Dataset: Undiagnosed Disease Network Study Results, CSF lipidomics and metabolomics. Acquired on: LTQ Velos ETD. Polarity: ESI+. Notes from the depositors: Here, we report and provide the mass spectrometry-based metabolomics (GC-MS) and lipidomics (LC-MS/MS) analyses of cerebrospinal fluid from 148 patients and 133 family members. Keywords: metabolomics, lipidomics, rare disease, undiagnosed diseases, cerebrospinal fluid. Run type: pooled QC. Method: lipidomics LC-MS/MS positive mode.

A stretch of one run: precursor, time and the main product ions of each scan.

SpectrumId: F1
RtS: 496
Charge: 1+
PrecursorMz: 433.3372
mz_values: [205.109, 206.103, 223.137, 372.342, 373.329, 400.358, 401.323, 414.404, 415.372]
intensity_values: [13, 12, 100, 6, 14, 22, 61, 10, 17]

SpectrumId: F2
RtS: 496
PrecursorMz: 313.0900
mz_values: [107.052, 207.033, 208.033, 209.029, 210.013, 211.009, 223.028, 224.028, 225.043, 226.044, 227.011, 227.040, 241.039, 242.039, 243.035]
intensity_values: [20, 25, 27, 33, 5, 7, 30, 36, 79, 96, 5, 100, 43, 55, 52]

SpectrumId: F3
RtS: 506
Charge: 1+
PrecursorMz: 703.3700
mz_values: [189.032, 190.036, 241.064, 242.067, 245.095, 246.098, 247.100, 401.211, 402.214, 403.216]
intensity_values: [21, 6, 26, 14, 46, 24, 4, 68, 100, 27]

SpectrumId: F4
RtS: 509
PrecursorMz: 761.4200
mz_values: [701.499, 702.407, 703.373]
intensity_values: [13, 100, 39]

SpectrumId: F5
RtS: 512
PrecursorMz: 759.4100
mz_values: [241.063, 245.095, 283.264, 371.198, 401.211, 701.360]
intensity_values: [5, 10, 6, 5, 100, 36]

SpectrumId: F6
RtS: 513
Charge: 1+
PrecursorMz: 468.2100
mz_values: [256.016, 257.020, 258.013, 468.213]
intensity_values: [24, 16, 100, 47]

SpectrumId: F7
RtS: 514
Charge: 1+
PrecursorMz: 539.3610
mz_values: [90.879, 137.828, 159.082, 180.080, 210.092, 226.825, 236.072, 253.098, 254.083, 259.170, 270.008, 284.192, 331.028, 447.955]
intensity_values: [6, 5, 10, 8, 22, 4, 35, 100, 19, 4, 4, 5, 5, 5]

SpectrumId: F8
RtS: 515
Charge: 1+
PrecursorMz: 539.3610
mz_values: [159.172, 231.161, 235.909, 253.085, 279.164, 283.342, 311.312, 365.257, 381.264, 395.221, 407.211, 409.323, 451.339, 463.375, 465.272, 467.206, 479.358, 481.229, 483.271, 493.521, 507.564, 521.309, 522.508, 533.924]
intensity_values: [9, 6, 3, 100, 3, 4, 4, 4, 4, 4, 3, 5, 9, 16, 7, 3, 15, 100, 26, 6, 5, 21, 7, 3]

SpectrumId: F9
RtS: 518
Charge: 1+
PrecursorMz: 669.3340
mz_values: [181.027, 189.032, 227.048, 245.095, 283.111, 313.121, 369.184, 383.200, 501.147, 557.208, 613.272, 614.280, 669.335]
intensity_values: [18, 3, 3, 8, 12, 31, 100, 3, 4, 56, 95, 3, 45]

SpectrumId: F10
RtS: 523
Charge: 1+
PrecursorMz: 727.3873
mz_values: [194.961, 267.245, 269.240, 337.233, 355.230, 371.178, 381.925, 406.263, 425.197, 427.074, 441.166, 531.134, 539.360, 594.275, 605.416, 619.369, 639.437, 651.854, 653.501, 661.458, 667.413, 669.298, 669.950, 671.245, 675.767, 681.387, 684.768, 689.574, 691.131, 693.364, 701.566, 709.393, 710.814]
intensity_values: [4, 3, 4, 4, 5, 3, 5, 5, 5, 4, 3, 5, 4, 4, 4, 3, 9, 6, 5, 5, 19, 100, 5, 10, 13, 4, 5, 5, 6, 11, 7, 24, 5]

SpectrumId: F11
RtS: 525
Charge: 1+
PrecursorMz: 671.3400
mz_values: [181.027, 182.030, 227.048, 245.095, 246.098, 283.110, 284.114, 313.121, 314.125, 315.127, 369.184, 370.187, 371.190, 384.203, 502.151, 557.209, 558.212, 559.214, 613.270, 614.275, 615.277, 671.340]
intensity_values: [23, 5, 3, 8, 5, 11, 7, 27, 21, 7, 65, 88, 30, 3, 4, 14, 58, 32, 12, 100, 72, 40]

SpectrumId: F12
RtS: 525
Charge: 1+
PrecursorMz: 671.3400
mz_values: [369.207, 370.203, 558.210, 613.587, 614.340, 615.183]
intensity_values: [4, 6, 5, 19, 100, 56]
